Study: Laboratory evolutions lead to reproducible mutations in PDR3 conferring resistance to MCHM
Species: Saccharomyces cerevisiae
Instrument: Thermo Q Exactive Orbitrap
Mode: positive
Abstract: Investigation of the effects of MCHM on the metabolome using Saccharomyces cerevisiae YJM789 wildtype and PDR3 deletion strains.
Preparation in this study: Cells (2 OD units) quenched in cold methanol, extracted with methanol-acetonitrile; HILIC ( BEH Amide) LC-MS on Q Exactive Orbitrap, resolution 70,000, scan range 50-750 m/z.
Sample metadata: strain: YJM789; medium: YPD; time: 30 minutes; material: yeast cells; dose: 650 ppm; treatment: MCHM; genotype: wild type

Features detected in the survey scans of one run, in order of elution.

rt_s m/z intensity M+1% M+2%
90 237.124 2.0e6 - -
90 143.082 1.3e6 - -
90 399.260 5.2e5 - -
90 170.081 2.8e5 - -
90 75.101 2.1e5 - -
90 347.314 1.7e5 - -
91 196.049 2.1e6 - -
91 117.068 1.6e6 - -
91 151.058 1.4e6 - -
91 56.050 1.4e6 - -
91 176.009 1.3e6 - -
91 530.298 1.0e6 - -
91 102.056 7.9e5 - -
91 326.148 4.2e5 - -
91 156.077 3.4e5 - -
91 179.028 3.2e5 - -
91 71.061 1.5e5 - -
92 225.970 1.8e6 - -
92 191.983 1.6e6 - -
92 55.055 1.4e6 - -
92 157.097 1.3e6 - -
92 423.200 1.2e6 - -
92 96.081 1.1e6 - -
92 59.050 5.0e5 - -
92 461.156 4.4e5 - -
92 217.119 4.0e5 - -
92 368.425 1.2e5 - -
93 237.988 1.5e6 - -
93 281.150 1.3e6 - -
93 178.024 1.1e6 - -
93 148.043 6.7e5 - -
93 241.998 6.5e5 - -
93 237.087 6.2e5 - -
93 195.996 5.7e5 - -
93 245.161 4.9e5 - -
93 167.093 4.5e5 - -
93 309.932 4.4e5 - -
93 297.004 4.3e5 - -
93 211.119 3.3e5 - -
93 84.912 3.0e5 - -
93 174.896 2.8e5 - -
93 171.077 2.4e5 - -
94 312.132 1.7e6 - -
94 274.873 1.2e6 - -
94 337.161 8.0e5 - -
94 190.912 6.8e5 - -
94 139.915 5.1e5 - -
94 358.835 4.5e5 - -
94 208.014 3.1e5 - -
94 276.872 3.1e5 - -
94 141.114 2.9e5 - -
94 321.131 2.5e5 - -
94 90.092 2.2e5 - -
94 429.298 2.1e5 - -
94 183.113 1.9e5 - -
94 258.900 1.5e5 - -
94 411.142 1.5e5 - -
94 101.060 1.4e5 - -
95 299.020 1.4e6 - -
95 171.113 1.3e6 - -
95 432.958 1.3e6 - -
95 150.078 1.2e6 - -
95 374.809 1.1e6 - -
95 190.121 1.1e6 - -
95 249.061 1.0e6 - -
95 458.770 8.9e5 - -
95 324.132 6.4e5 - -
95 177.135 5.4e5 - -
95 359.229 3.2e5 - -
95 374.229 3.0e5 - -
95 544.730 2.7e5 - -
95 442.796 2.3e5 - -
95 445.293 2.3e5 - -
95 223.876 1.8e5 - -
95 282.816 1.7e5 - -
95 365.157 1.6e5 - -
95 210.882 1.5e5 - -
95 360.833 1.4e5 - -
95 473.324 1.1e5 - -
95 192.910 1.0e5 - -
95 628.691 8.6e4 - -
95 116.082 1.8e6 - -
95 267.134 1.4e6 - -
95 208.884 1.4e6 - -
95 371.229 1.1e6 - -
95 170.033 1.1e6 - -
95 112.896 8.5e5 - -
95 234.153 6.0e5 - -
95 542.732 4.8e5 - -
95 460.768 4.0e5 - -
95 409.185 4.0e5 - -
95 376.807 3.9e5 - -
95 159.092 3.8e5 - -
95 80.988 2.4e5 - -
95 294.844 2.2e5 - -
95 626.693 2.0e5 - -
95 297.110 1.7e5 - -
95 526.757 1.7e5 - -
95 393.023 1.7e5 - -
95 255.134 1.5e5 - -
95 397.163 1.5e5 - -
95 380.765 1.3e5 - -
96 332.218 4.7e5 - -
96 385.272 4.3e5 - -
96 79.988 3.2e5 - -
96 127.051 2.1e5 - -
96 311.126 1.7e5 - -
96 126.921 1.1e5 - -
96 261.074 9.8e4 - -
97 251.150 2.2e6 11 -
97 341.955 2.0e6 - -
97 425.916 1.6e6 - -
97 147.044 1.5e6 - -
97 119.050 1.3e6 - -
97 357.240 1.1e6 22 -
97 242.019 1.0e6 - -
97 262.119 7.2e5 - -
97 183.078 5.3e5 - -
97 277.105 4.4e5 - -
97 401.267 4.0e5 - -
97 214.841 3.4e5 - -
97 189.053 3.0e5 - -
97 296.804 2.6e5 - -
97 289.141 2.6e5 - -
97 107.049 2.4e5 - -
97 212.852 2.1e5 - -
97 194.855 1.9e5 - -
97 339.121 1.5e5 - -
97 231.100 1.5e5 - -
97 109.917 1.5e5 - -
97 232.811 1.2e5 - -
98 87.045 1.7e6 - -
98 174.887 1.6e6 - -
98 86.061 1.5e6 - -
98 360.213 1.4e6 - -
98 176.071 1.4e6 10 -
98 212.843 1.3e6 - -
98 230.187 6.7e5 - -
98 475.222 5.1e5 - -
98 243.134 3.5e5 - -
98 154.098 3.3e5 - -
98 421.967 3.2e5 - -
98 176.885 2.0e5 - -
98 196.869 1.8e5 - -
98 347.183 1.6e5 - -
98 305.128 8.4e4 - -
99 577.275 1.3e6 32 -
99 279.134 1.3e6 - -
99 298.117 1.0e6 - -
99 615.231 9.8e5 - -
99 157.097 9.7e5 - -
99 384.011 6.3e5 - -
99 295.129 5.8e5 - -
99 310.117 5.6e5 - -
99 70.066 4.5e5 - -
99 336.072 3.6e5 - -
99 337.057 3.6e5 - -
99 190.013 2.7e5 - -
99 152.057 2.3e5 - -
99 294.145 1.6e5 - -
99 85.068 8.9e4 - -
99 346.055 2.0e6 12 -
99 207.080 8.6e5 - -
99 117.103 7.6e5 - -
99 318.203 5.2e5 - -
99 344.182 3.6e5 - -
99 441.189 3.5e5 - -
99 345.213 3.3e5 - -
99 299.101 2.8e5 - -
99 327.121 2.5e5 - -
99 323.041 2.4e5 - -
99 201.124 2.4e5 - -
99 100.076 2.2e5 - -
99 339.140 1.8e5 - -
99 114.517 1.0e5 - -
99 295.094 8.9e4 - -
100 132.066 2.0e6 - -
100 237.087 1.5e6 - -
100 357.214 1.4e6 - -
100 227.139 1.0e6 - -
100 453.168 8.9e5 27 -
100 165.114 8.1e5 - -
100 395.170 7.4e5 - -
100 257.150 6.8e5 - -
100 311.148 5.7e5 - -
100 134.081 5.5e5 - -
100 114.055 4.5e5 - -
100 345.131 3.7e5 - -
100 383.167 2.3e5 - -
100 413.158 1.8e5 - -
100 146.060 1.7e5 - -
100 413.194 1.6e5 - -
100 385.162 1.5e5 - -
100 180.990 1.3e5 - -
100 341.136 1.3e5 - -
100 230.248 1.0e5 - -
100 141.139 1.0e5 - -
100 114.067 9.5e4 - -
100 146.118 9.1e4 - -
101 331.198 1.5e6 - -
